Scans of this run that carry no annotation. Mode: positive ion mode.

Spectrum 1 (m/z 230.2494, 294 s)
No.	Peak m/z	RelativeIntensity
1	116.977	68
2	172.041	96
3	184.184	100
4	197.024	81
5	211.167	43
6	211.935	86
7	213.121	88

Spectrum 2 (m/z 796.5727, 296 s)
No.	Peak m/z	RelativeIntensity
1	292.196	3
2	293.185	3
3	302.188	3
4	376.257	100
5	377.261	22
6	378.264	3
7	394.274	4
8	421.315	94
9	422.318	23
10	423.321	3

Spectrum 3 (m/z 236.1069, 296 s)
No.	Peak m/z	RelativeIntensity
1	119.000	100
2	174.015	18
3	186.983	51
4	212.962	39
5	217.070	82
6	225.096	86
7	231.018	68
8	232.878	64

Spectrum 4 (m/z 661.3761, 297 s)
No.	Peak m/z	RelativeIntensity
1	163.070	3
2	177.088	64
3	178.093	4
4	207.099	86
5	208.101	9
6	239.125	4
7	253.142	3
8	283.151	92
9	284.153	13
10	301.160	5
11	315.178	100
12	316.180	13
13	629.347	3

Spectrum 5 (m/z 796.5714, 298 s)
No.	Peak m/z	RelativeIntensity
1	238.890	4
2	292.198	4
3	293.186	4
4	294.197	5
5	307.175	6
6	326.834	4
7	332.991	5
8	340.806	4
9	376.256	65
10	376.311	5
11	377.265	15
12	378.255	4
13	394.268	4
14	396.284	3
15	421.316	100
16	422.317	30
17	571.190	4
18	612.274	5
19	631.885	4
20	703.985	6
21	709.807	4
22	793.557	4

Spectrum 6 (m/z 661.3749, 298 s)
No.	Peak m/z	RelativeIntensity
1	177.089	25
2	178.090	4
3	207.099	44
4	208.104	5
5	239.124	2
6	253.140	3
7	283.151	71
8	284.152	10
9	301.161	2
10	315.177	100
11	316.179	12
12	629.353	3

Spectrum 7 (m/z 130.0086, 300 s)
No.	Peak m/z	RelativeIntensity
1	106.992	11
2	110.013	13
3	120.022	14
4	120.037	12
5	130.007	100

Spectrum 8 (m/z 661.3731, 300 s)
No.	Peak m/z	RelativeIntensity
1	177.085	63
2	207.098	52
3	262.064	12
4	283.151	75
5	301.192	9
6	303.086	8
7	315.115	10
8	315.177	100
9	316.176	19
10	327.069	9
11	347.195	8
12	348.181	14
13	359.205	8
14	382.924	9
15	413.223	9
16	438.333	11
17	446.138	8
18	470.110	11
19	477.027	8
20	568.016	8
21	575.046	10
22	658.463	8

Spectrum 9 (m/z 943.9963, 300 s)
No.	Peak m/z	RelativeIntensity
1	228.124	55
2	293.013	53
3	321.200	61
4	335.173	89
5	520.969	100
6	526.974	40
7	553.283	94
8	564.674	59
9	618.943	72
10	629.562	21
11	643.041	49
12	686.832	58
13	690.002	56
14	696.866	48
15	770.838	62
16	793.514	68
17	805.053	49
18	814.537	52
19	823.528	74
20	858.518	59
21	863.564	76

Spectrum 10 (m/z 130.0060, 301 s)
No.	Peak m/z	RelativeIntensity
1	86.017	9
2	88.977	19
3	89.988	6
4	100.887	11
5	119.014	21
6	130.007	100

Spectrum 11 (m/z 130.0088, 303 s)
No.	Peak m/z	RelativeIntensity
1	88.984	18
2	130.008	100

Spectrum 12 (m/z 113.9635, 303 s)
No.	Peak m/z	RelativeIntensity
1	113.058	11
2	113.964	100
3	114.033	2
4	114.092	13

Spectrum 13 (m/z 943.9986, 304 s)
No.	Peak m/z	RelativeIntensity
1	281.191	27
2	336.847	14
3	339.268	19
4	405.075	30
5	420.782	17
6	476.757	16
7	478.230	23
8	552.605	14
9	586.013	21
10	613.135	3
11	660.747	15
12	686.996	20
13	710.186	15
14	756.168	22
15	846.613	11
16	929.468	12
17	943.988	100

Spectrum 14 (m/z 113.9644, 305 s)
No.	Peak m/z	RelativeIntensity
1	113.062	8
2	113.965	100
3	114.064	7
4	114.092	63

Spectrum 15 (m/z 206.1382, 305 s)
No.	Peak m/z	RelativeIntensity
1	102.057	8
2	161.130	6
3	170.123	11
4	187.114	6
5	202.017	9
6	206.142	100

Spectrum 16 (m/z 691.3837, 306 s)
No.	Peak m/z	RelativeIntensity
1	164.075	5
2	177.087	41
3	207.098	82
4	209.105	6
5	239.123	17
6	253.147	12
7	266.104	5
8	283.151	100
9	284.157	6
10	285.156	8
11	313.162	9
12	315.179	65
13	316.172	9
14	345.189	90
15	346.190	11
16	359.200	13
17	448.944	6
18	627.337	13
19	629.335	6
20	659.361	17
21	660.341	9
22	673.390	7

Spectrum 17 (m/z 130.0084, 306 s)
No.	Peak m/z	RelativeIntensity
1	88.953	44
2	111.019	70
3	118.967	41
4	130.008	100

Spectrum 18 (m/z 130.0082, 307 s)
No.	Peak m/z	RelativeIntensity
1	84.052	23
2	101.964	26
3	106.992	25
4	127.075	10
5	130.006	100

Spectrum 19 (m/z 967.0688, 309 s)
No.	Peak m/z	RelativeIntensity
1	177.090	8
2	321.932	10
3	337.155	5
4	379.028	7
5	407.868	7
6	412.915	7
7	457.137	11
8	480.506	5
9	557.929	8
10	588.817	6
11	621.668	7
12	677.993	13
13	690.344	7
14	741.093	9
15	789.986	9
16	803.107	5
17	896.919	9
18	922.011	100
19	923.010	27
20	927.943	6
21	929.526	5
22	946.989	5

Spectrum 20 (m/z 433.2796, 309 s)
No.	Peak m/z	RelativeIntensity
1	111.047	9
2	119.085	100
3	120.088	5
4	135.083	40
5	144.069	5
6	177.090	25
7	207.097	6
8	207.155	7
9	208.099	6
10	217.122	6
11	263.135	5
12	281.140	18
13	282.148	7
14	283.150	23
15	325.206	12
16	326.202	8
17	359.200	5
18	401.250	9
19	415.212	89
20	416.211	18
21	416.367	5
22	418.341	6

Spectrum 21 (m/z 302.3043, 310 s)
No.	Peak m/z	RelativeIntensity
1	165.088	44
2	183.176	30
3	190.965	48
4	195.104	28
5	204.923	62
6	217.192	51
7	217.936	36
8	225.088	100
9	226.101	77
10	239.195	26
11	263.077	52
12	265.055	49
13	283.213	38
14	284.207	34

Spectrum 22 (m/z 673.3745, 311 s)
No.	Peak m/z	RelativeIntensity
1	177.088	67
2	178.092	7
3	178.122	3
4	207.097	100
5	208.103	7
6	221.001	3
7	253.145	4
8	254.150	3
9	283.152	62
10	284.154	20
11	296.093	3
12	359.145	4
13	359.206	70
14	360.209	3
15	360.241	5
16	369.306	3
17	377.218	5
18	420.679	4
19	437.192	9
20	438.057	3
21	565.253	3
22	673.375	38

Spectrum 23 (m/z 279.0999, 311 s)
No.	Peak m/z	RelativeIntensity
1	85.066	11
2	136.084	11
3	142.016	15
4	147.064	13
5	149.062	13
6	206.027	4
7	209.010	16
8	219.137	11
9	238.002	8
10	263.200	10
11	279.101	100

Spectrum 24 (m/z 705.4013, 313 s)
No.	Peak m/z	RelativeIntensity
1	177.092	38
2	178.088	7
3	207.097	100
4	208.094	8
5	208.118	12
6	253.138	7
7	254.146	14
8	283.149	84
9	284.154	18
10	307.147	11
11	329.192	10
12	359.156	6
13	359.205	90
14	360.210	12
15	362.707	6
16	377.209	10
17	489.021	6
18	618.294	6
19	644.009	9
20	649.834	6
21	673.372	65
22	674.395	19

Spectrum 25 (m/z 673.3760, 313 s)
No.	Peak m/z	RelativeIntensity
1	133.096	30
2	177.088	100
3	185.999	32
4	207.100	48
5	233.134	33
6	277.224	26
7	283.151	86
8	309.117	31
9	313.177	26
10	315.177	30
11	316.165	33
12	331.745	43
13	359.191	45
14	399.167	31
15	540.140	27
16	582.726	27
17	587.868	27
18	601.999	33
19	606.974	34
20	649.016	31
21	657.445	26
22	670.274	28

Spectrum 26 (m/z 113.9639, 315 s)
No.	Peak m/z	RelativeIntensity
1	90.948	12
2	113.965	100

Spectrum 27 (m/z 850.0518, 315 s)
No.	Peak m/z	RelativeIntensity
1	184.961	16
2	236.954	16
3	328.958	28
4	439.999	13
5	443.092	13
6	517.226	10
7	563.965	11
8	583.968	10
9	590.763	11
10	605.018	12
11	635.957	20
12	676.031	12
13	681.021	12
14	697.997	11
15	699.920	11
16	737.259	13
17	764.994	18
18	788.830	9
19	789.109	16
20	807.996	100
21	808.977	14
22	809.019	20

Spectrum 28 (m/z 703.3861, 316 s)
No.	Peak m/z	RelativeIntensity
1	117.099	19
2	177.091	48
3	207.099	60
4	218.160	10
5	253.145	11
6	282.283	12
7	283.150	62
8	284.134	15
9	285.164	12
10	329.194	13
11	359.203	100
12	360.211	21
13	389.232	16
14	423.288	13
15	458.444	14
16	540.004	12
17	561.906	12
18	628.145	13
19	644.009	20
20	673.384	12
21	674.415	11
22	703.386	19

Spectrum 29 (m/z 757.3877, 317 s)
No.	Peak m/z	RelativeIntensity
1	259.236	35
2	273.104	24
3	325.299	22
4	337.154	31
5	367.164	54
6	369.125	27
7	369.178	24
8	371.450	43
9	430.655	19
10	471.080	21
11	480.668	20
12	495.450	20
13	526.036	18
14	596.495	21
15	617.033	33
16	618.052	18
17	664.995	20
18	684.387	29
19	691.264	19
20	730.967	17
21	732.036	24
22	757.384	100

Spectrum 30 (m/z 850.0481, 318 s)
No.	Peak m/z	RelativeIntensity
1	83.023	13
2	227.931	15
3	228.932	20
4	233.970	15
5	335.795	19
6	350.980	13
7	356.975	12
8	424.911	13
9	431.949	14
10	432.904	15
11	441.989	12
12	491.069	14
13	523.959	13
14	552.700	17
15	594.472	13
16	634.145	20
17	705.130	20
18	772.755	13
19	807.995	100
20	809.015	18
21	811.876	13
22	850.056	44

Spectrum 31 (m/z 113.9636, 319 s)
No.	Peak m/z	RelativeIntensity
1	90.950	28
2	113.963	100

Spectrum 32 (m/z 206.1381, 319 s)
No.	Peak m/z	RelativeIntensity
1	102.061	13
2	104.061	14
3	170.113	24
4	178.101	12
5	188.128	16
6	189.140	9
7	196.001	13
8	206.140	100

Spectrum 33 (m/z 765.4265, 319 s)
No.	Peak m/z	RelativeIntensity
1	177.088	51
2	207.100	97
3	208.105	18
4	249.074	16
5	253.143	14
6	283.149	85
7	284.151	17
8	337.257	16
9	344.280	16
10	358.199	18
11	359.207	58
12	359.264	16
13	360.200	17
14	361.190	17
15	377.218	20
16	390.215	15
17	470.114	16
18	556.360	13
19	676.379	13
20	694.044	24
21	703.408	15
22	733.397	100

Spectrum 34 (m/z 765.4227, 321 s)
No.	Peak m/z	RelativeIntensity
1	177.090	63
2	207.094	47
3	283.149	100
4	294.041	11
5	303.031	13
6	329.189	35
7	359.210	83
8	360.199	15
9	361.210	14
10	375.014	13
11	377.220	38
12	389.215	18
13	390.217	27
14	437.032	13
15	485.576	20
16	595.790	17
17	646.233	13
18	703.350	14
19	703.418	13
20	733.395	42
21	734.374	14
22	734.417	28

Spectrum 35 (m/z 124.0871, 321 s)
No.	Peak m/z	RelativeIntensity
1	84.960	10
2	124.087	100

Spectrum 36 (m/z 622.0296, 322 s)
No.	Peak m/z	RelativeIntensity
1	99.041	2
2	226.917	2
3	229.922	3
4	230.144	2
5	246.981	3
6	247.917	2
7	258.941	2
8	267.947	3
9	289.936	3
10	331.956	3
11	337.108	2
12	374.993	2
13	398.953	3
14	455.986	2
15	477.984	4
16	498.821	2
17	536.159	2
18	540.011	12
19	541.011	3
20	564.254	3
21	620.355	2
22	622.031	100

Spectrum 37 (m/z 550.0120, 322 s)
No.	Peak m/z	RelativeIntensity
1	115.960	54
2	175.002	33
3	250.922	36
4	276.065	32
5	277.955	29
6	308.835	28
7	309.089	36
8	329.408	31
9	350.834	33
10	419.254	29
11	470.989	34
12	501.071	28
13	507.997	27
14	508.969	32
15	517.974	35
16	525.405	40
17	527.000	100
18	527.489	57
19	528.837	27
20	528.980	28
21	532.730	30
22	540.994	33

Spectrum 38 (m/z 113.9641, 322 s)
No.	Peak m/z	RelativeIntensity
1	90.947	5
2	96.048	10
3	100.947	14
4	113.965	100

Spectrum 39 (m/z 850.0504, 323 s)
No.	Peak m/z	RelativeIntensity
1	249.166	13
2	251.920	17
3	260.774	15
4	265.144	10
5	304.975	10
6	325.250	11
7	344.937	11
8	409.038	12
9	431.948	18
10	452.948	11
11	523.940	11
12	543.956	11
13	548.987	12
14	563.980	16
15	566.975	24
16	591.461	9
17	675.969	9
18	682.055	12
19	750.341	15
20	775.837	11
21	807.995	100
22	850.060	42

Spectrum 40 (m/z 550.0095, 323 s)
No.	Peak m/z	RelativeIntensity
1	115.957	100
2	242.053	73
3	247.929	44
4	249.147	42
5	279.940	40
6	293.207	34
7	302.107	56
8	307.072	40
9	351.220	56
10	362.233	38
11	365.035	41
12	379.179	34
13	409.819	47
14	433.133	37
15	435.174	56
16	518.165	40
17	525.893	40
18	526.990	96
19	528.009	42
20	533.023	34
21	538.493	34
22	540.013	47

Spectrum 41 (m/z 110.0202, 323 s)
No.	Peak m/z	RelativeIntensity
1	87.002	57
2	90.006	9
3	99.946	16
4	110.021	100

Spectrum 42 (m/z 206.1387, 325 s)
No.	Peak m/z	RelativeIntensity
1	170.118	15
2	206.139	100

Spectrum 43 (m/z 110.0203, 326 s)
No.	Peak m/z	RelativeIntensity
1	77.997	16
2	87.005	66
3	90.006	61
4	91.005	12
5	99.011	63
6	107.020	3
7	110.020	100

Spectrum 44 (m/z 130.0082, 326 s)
No.	Peak m/z	RelativeIntensity
1	86.009	36
2	89.966	31
3	99.018	36
4	116.967	16
5	119.014	35
6	130.007	100

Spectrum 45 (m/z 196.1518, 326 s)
No.	Peak m/z	RelativeIntensity
1	92.066	37
2	110.979	18
3	155.127	6
4	173.137	43
5	196.153	100

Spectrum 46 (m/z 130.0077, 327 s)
No.	Peak m/z	RelativeIntensity
1	86.001	48
2	88.983	43
3	110.007	58
4	110.023	44
5	111.020	68
6	119.974	32
7	130.009	100

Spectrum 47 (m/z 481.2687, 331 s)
No.	Peak m/z	RelativeIntensity
1	111.068	39
2	163.074	29
3	174.147	31
4	177.095	100
5	178.089	25
6	181.159	32
7	185.111	26
8	186.960	24
9	207.098	93
10	208.098	58
11	237.101	25
12	239.124	27
13	253.145	30
14	255.991	26
15	260.246	25
16	283.157	95
17	285.170	36
18	301.167	31
19	307.147	31
20	345.200	25
21	369.015	25
22	416.905	25

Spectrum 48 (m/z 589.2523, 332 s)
No.	Peak m/z	RelativeIntensity
1	170.086	5
2	177.002	4
3	207.103	4
4	247.052	11
5	263.045	4
6	287.027	4
7	311.019	25
8	313.013	13
9	327.231	6
10	331.019	29
11	333.002	5
12	380.972	5
13	409.816	5
14	487.096	4
15	499.208	100
16	500.203	19
17	501.202	10
18	523.262	4
19	539.615	5
20	544.034	4
21	571.236	9
22	589.253	52

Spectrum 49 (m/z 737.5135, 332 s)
No.	Peak m/z	RelativeIntensity
1	77.073	17
2	261.095	8
3	396.815	9
4	423.175	13
5	463.893	8
6	464.249	10
7	466.158	9
8	489.156	10
9	502.133	7
10	518.333	9
11	521.900	9
12	543.173	10
13	557.264	7
14	575.774	8
15	583.979	8
16	606.200	8
17	645.660	9
18	663.695	16
19	688.008	9
20	696.979	6
21	703.058	14
22	737.503	100

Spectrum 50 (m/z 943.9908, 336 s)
No.	Peak m/z	RelativeIntensity
1	198.982	16
2	253.065	31
3	277.069	19
4	322.258	28
5	332.927	34
6	351.146	24
7	353.177	22
8	368.067	17
9	380.804	19
10	420.045	28
11	439.763	16
12	553.963	20
13	603.365	16
14	677.977	17
15	683.325	28
16	707.717	23
17	724.933	24
18	799.742	23
19	873.256	27
20	880.064	19
21	922.995	21
22	943.986	100

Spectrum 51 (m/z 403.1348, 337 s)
No.	Peak m/z	RelativeIntensity
1	113.965	76
2	157.962	17
3	193.917	33
4	193.960	21
5	211.929	93
6	229.943	52
7	241.125	32
8	259.138	58
9	260.138	19
10	277.148	21
11	283.161	25
12	300.159	21
13	339.097	27
14	357.095	36
15	362.105	36
16	363.057	16
17	375.116	23
18	380.121	100
19	381.083	22
20	381.122	31
21	398.136	49
22	399.133	30

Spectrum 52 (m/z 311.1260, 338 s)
No.	Peak m/z	RelativeIntensity
1	95.085	12
2	142.949	17
3	211.130	6
4	251.153	12
5	276.257	15
6	295.221	20
7	311.126	100

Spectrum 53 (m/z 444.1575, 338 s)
No.	Peak m/z	RelativeIntensity
1	113.965	56
2	193.921	39
3	211.929	36
4	212.931	9
5	234.950	12
6	241.121	22
7	259.135	38
8	260.135	10
9	277.143	12
10	300.165	13
11	358.109	12
12	362.110	21
13	379.123	9
14	380.119	100
15	381.122	12
16	382.120	20
17	396.141	9
18	398.126	17
19	399.136	14
20	403.139	51
21	404.138	9
22	405.130	17

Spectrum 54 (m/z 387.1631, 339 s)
No.	Peak m/z	RelativeIntensity
1	119.087	17
2	190.956	18
3	191.101	17
4	226.941	16
5	237.142	17
6	249.226	31
7	269.247	16
8	290.843	14
9	305.115	28
10	305.248	18
11	306.109	23
12	323.119	71
13	324.120	24
14	334.306	15
15	341.133	100
16	342.141	10
17	349.871	12
18	359.123	13
19	360.154	16
20	364.142	49
21	365.145	36
22	376.755	20

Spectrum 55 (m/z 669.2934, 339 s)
No.	Peak m/z	RelativeIntensity
1	113.962	17
2	131.973	17
3	157.049	15
4	193.920	97
5	211.930	84
6	229.944	23
7	241.127	42
8	259.136	30
9	300.161	25
10	309.896	54
11	320.946	15
12	339.107	21
13	362.123	34
14	380.120	100
15	381.122	20
16	398.131	41
17	401.138	18
18	403.136	57
19	404.140	24
20	444.162	35
21	508.279	15
22	548.313	18

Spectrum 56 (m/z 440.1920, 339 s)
No.	Peak m/z	RelativeIntensity
1	137.096	23
2	152.112	22
3	189.163	17
4	193.155	16
5	193.915	22
6	195.137	36
7	204.051	100
8	205.053	18
9	219.135	16
10	233.237	22
11	237.152	31
12	252.014	20
13	257.141	21
14	295.808	21
15	298.200	18
16	339.127	16
17	341.121	18
18	378.113	36
19	380.109	16
20	396.130	16
21	421.358	16
22	440.186	74

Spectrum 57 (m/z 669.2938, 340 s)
No.	Peak m/z	RelativeIntensity
1	113.965	17
2	192.927	17
3	193.921	51
4	211.931	42
5	229.942	26
6	239.104	17
7	257.122	16
8	259.132	20
9	276.850	17
10	282.157	18
11	283.150	21
12	309.898	16
13	328.249	17
14	362.111	43
15	380.116	100
16	381.122	17
17	398.126	18
18	403.133	73
19	444.161	24
20	445.167	17
21	548.307	21
22	622.034	35

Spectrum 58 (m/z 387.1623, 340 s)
No.	Peak m/z	RelativeIntensity
1	121.096	13
2	123.119	11
3	136.087	17
4	136.922	35
5	192.872	17
6	199.075	11
7	272.828	13
8	305.118	18
9	307.101	11
10	307.165	19
11	323.120	31
12	341.132	100
13	343.165	12
14	347.679	17
15	359.140	12
16	360.145	12
17	361.137	12
18	364.148	31
19	364.203	14
20	366.136	9
21	377.158	12
22	382.152	10

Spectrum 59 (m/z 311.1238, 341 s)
No.	Peak m/z	RelativeIntensity
1	109.100	47
2	142.934	30
3	156.098	30
4	173.141	36
5	208.144	26
6	210.076	39
7	211.108	27
8	234.234	39
9	247.197	24
10	284.274	25
11	293.220	45
12	294.118	33
13	295.223	17
14	309.136	32
15	311.125	100

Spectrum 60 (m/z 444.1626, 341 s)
No.	Peak m/z	RelativeIntensity
1	111.969	24
2	113.962	52
3	193.920	26
4	211.932	70
5	229.944	34
6	241.126	62
7	257.116	31
8	259.136	93
9	277.148	41
10	296.167	15
11	300.162	24
12	321.078	23
13	339.090	27
14	362.110	37
15	379.120	15
16	380.116	98
17	398.126	34
18	400.130	19
19	403.132	100
20	404.132	25
21	405.151	26
22	444.161	21

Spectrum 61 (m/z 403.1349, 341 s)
No.	Peak m/z	RelativeIntensity
1	113.965	74
2	131.973	35
3	154.989	17
4	193.917	73
5	209.931	15
6	211.935	100
7	229.944	30
8	234.943	34
9	252.930	16
10	259.140	35
11	277.153	20
12	282.152	15
13	300.158	61
14	321.079	16
15	324.170	16
16	357.099	43
17	362.106	47
18	375.108	45
19	378.125	32
20	380.118	82
21	398.132	44
22	403.134	38

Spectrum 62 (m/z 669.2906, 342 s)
No.	Peak m/z	RelativeIntensity
1	209.945	23
2	211.931	66
3	229.942	20
4	234.949	30
5	241.122	45
6	242.132	32
7	277.153	22
8	282.147	27
9	287.945	15
10	300.167	15
11	309.894	18
12	339.095	17
13	362.110	61
14	380.121	69
15	398.128	26
16	399.134	22
17	403.140	100
18	405.135	15
19	413.978	21
20	478.083	19
21	588.300	25
22	622.031	23

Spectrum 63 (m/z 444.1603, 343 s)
No.	Peak m/z	RelativeIntensity
1	113.962	62
2	193.918	34
3	211.932	15
4	241.122	15
5	248.974	21
6	259.136	49
7	301.129	20
8	357.101	15
9	361.111	14
10	362.109	31
11	379.120	14
12	380.117	100
13	380.151	19
14	381.128	16
15	398.131	89
16	399.137	20
17	400.125	28
18	403.133	94
19	404.133	15
20	405.130	30
21	442.313	17
22	444.160	15

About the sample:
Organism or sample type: Homo sapiens
Acquired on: maXis
Extract: methanol-water (4:1)
Clinical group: severe dental caries
Method: C18 reverse phase, ESI positive, maXis
Material: saliva
Dentition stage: Mixed
Title: Children Saliva
